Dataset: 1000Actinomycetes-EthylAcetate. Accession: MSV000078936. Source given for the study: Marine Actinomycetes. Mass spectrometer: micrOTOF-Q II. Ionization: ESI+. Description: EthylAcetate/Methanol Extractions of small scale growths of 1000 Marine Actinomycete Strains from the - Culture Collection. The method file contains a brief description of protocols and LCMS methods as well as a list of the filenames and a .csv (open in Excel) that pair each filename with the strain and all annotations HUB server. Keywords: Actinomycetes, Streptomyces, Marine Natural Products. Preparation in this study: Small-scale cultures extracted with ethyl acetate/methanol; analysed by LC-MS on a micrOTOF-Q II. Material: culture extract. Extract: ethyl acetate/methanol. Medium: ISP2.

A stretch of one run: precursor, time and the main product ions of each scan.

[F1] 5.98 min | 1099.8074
# trace, <5%
263.200	314.186	315.182	556.395	569.380	570.384
# minor, 5-20%
555.392
# major, 20-50%
313.184	554.394
# dominant, >50%
553.393

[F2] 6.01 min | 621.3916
# trace, <5%
315.180
# minor, 5-20%
263.200	314.184	555.391
# major, 20-50%
554.390
# dominant, >50%
313.183	553.390

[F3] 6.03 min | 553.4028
# trace, <5%
312.175	315.182
# minor, 5-20%
263.200	314.186
# dominant, >50%
313.185

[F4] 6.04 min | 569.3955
# trace, <5%
226.953	401.195
# dominant, >50%
569.388

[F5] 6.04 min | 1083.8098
# trace, <5%
263.199	315.178	556.398	569.385
# minor, 5-20%
314.185	555.392
# major, 20-50%
313.184	554.393
# dominant, >50%
553.393

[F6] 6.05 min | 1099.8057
# trace, <5%
263.201	314.186	315.182	556.396	570.388
# minor, 5-20%
555.395	569.383
# major, 20-50%
313.184	554.394
# dominant, >50%
553.393

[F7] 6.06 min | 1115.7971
# trace, <5%
313.187	314.185	362.931	401.195	430.913	554.397	572.390	587.355
# minor, 5-20%
226.954	553.390	571.390
# major, 20-50%
570.388
# dominant, >50%
569.386

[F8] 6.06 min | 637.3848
# trace, <5%
158.962
# minor, 5-20%
226.952	571.400
# major, 20-50%
570.389
# dominant, >50%
569.385

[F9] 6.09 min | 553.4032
# trace, <5%
263.201	315.182
# minor, 5-20%
312.176	314.185
# dominant, >50%
313.185

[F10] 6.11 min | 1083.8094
# trace, <5%
263.201	312.172	556.400	569.383
# minor, 5-20%
314.185	555.395
# major, 20-50%
313.183	554.393
# dominant, >50%
553.392

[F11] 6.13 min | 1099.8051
# trace, <5%
226.955	263.204	312.175	314.186	315.180	327.198	362.924	430.916	568.409	570.385
# minor, 5-20%
555.396	567.408	569.387
# major, 20-50%
313.185	554.392
# dominant, >50%
553.392

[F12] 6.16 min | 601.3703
# dominant, >50%
226.949

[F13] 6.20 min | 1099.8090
# trace, <5%
570.391
# minor, 5-20%
226.955	314.184	327.198	362.932	555.389	568.405	569.392
# major, 20-50%
313.182	554.393	567.405
# dominant, >50%
553.391

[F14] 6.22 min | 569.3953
# minor, 5-20%
158.964	314.183	315.184	328.200	329.187	401.199
# dominant, >50%
226.952	313.183	327.198	567.409

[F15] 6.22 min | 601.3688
# dominant, >50%
226.953

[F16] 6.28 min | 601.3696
# major, 20-50%
226.955	599.442
# dominant, >50%
537.388

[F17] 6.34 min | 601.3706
# major, 20-50%
433.164
# dominant, >50%
329.177	537.393	538.410

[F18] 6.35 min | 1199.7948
# minor, 5-20%
900.620
# major, 20-50%
563.222	601.354	921.595
# dominant, >50%
1197.770

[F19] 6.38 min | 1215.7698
# major, 20-50%
226.950	362.930	701.437
# dominant, >50%
1213.724

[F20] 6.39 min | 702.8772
# major, 20-50%
294.942	362.924	430.915
# dominant, >50%
226.953

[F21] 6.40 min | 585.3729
# trace, <5%
347.153	583.380
# minor, 5-20%
263.199	295.172	312.172	314.185	315.181	585.367
# major, 20-50%
346.157
# dominant, >50%
313.182	345.154

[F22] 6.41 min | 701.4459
# minor, 5-20%
294.939
# major, 20-50%
430.917
# dominant, >50%
226.950	362.928

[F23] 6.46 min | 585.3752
# trace, <5%
315.181	362.188	418.255	475.307	530.372	531.381	583.441
# minor, 5-20%
263.201	295.174	312.175	346.157	347.153	474.315	585.370
# major, 20-50%
314.184
# dominant, >50%
313.183	345.155

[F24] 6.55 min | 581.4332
# trace, <5%
263.195	291.233	343.212
# minor, 5-20%
314.184	315.180	342.218	345.149
# dominant, >50%
313.183	341.213

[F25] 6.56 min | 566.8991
# minor, 5-20%
158.961	263.201	264.205	265.216	279.191	329.173	471.347	499.373
# major, 20-50%
226.948	498.367
# dominant, >50%
497.362

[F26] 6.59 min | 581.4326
# trace, <5%
345.157
# minor, 5-20%
291.234	314.181	315.182	343.217	579.456
# major, 20-50%
342.218
# dominant, >50%
313.183	341.213

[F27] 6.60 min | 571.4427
# trace, <5%
226.951	329.184	471.339
# minor, 5-20%
263.193	264.204	265.217	486.365
# dominant, >50%
569.386

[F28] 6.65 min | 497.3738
# minor, 5-20%
158.960	226.953	329.179	494.393	495.376
# dominant, >50%
497.368

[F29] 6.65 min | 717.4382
# trace, <5%
499.282
# minor, 5-20%
441.222	717.430
# major, 20-50%
498.284
# dominant, >50%
497.283

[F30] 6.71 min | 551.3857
# major, 20-50%
507.363	509.372
# dominant, >50%
313.183
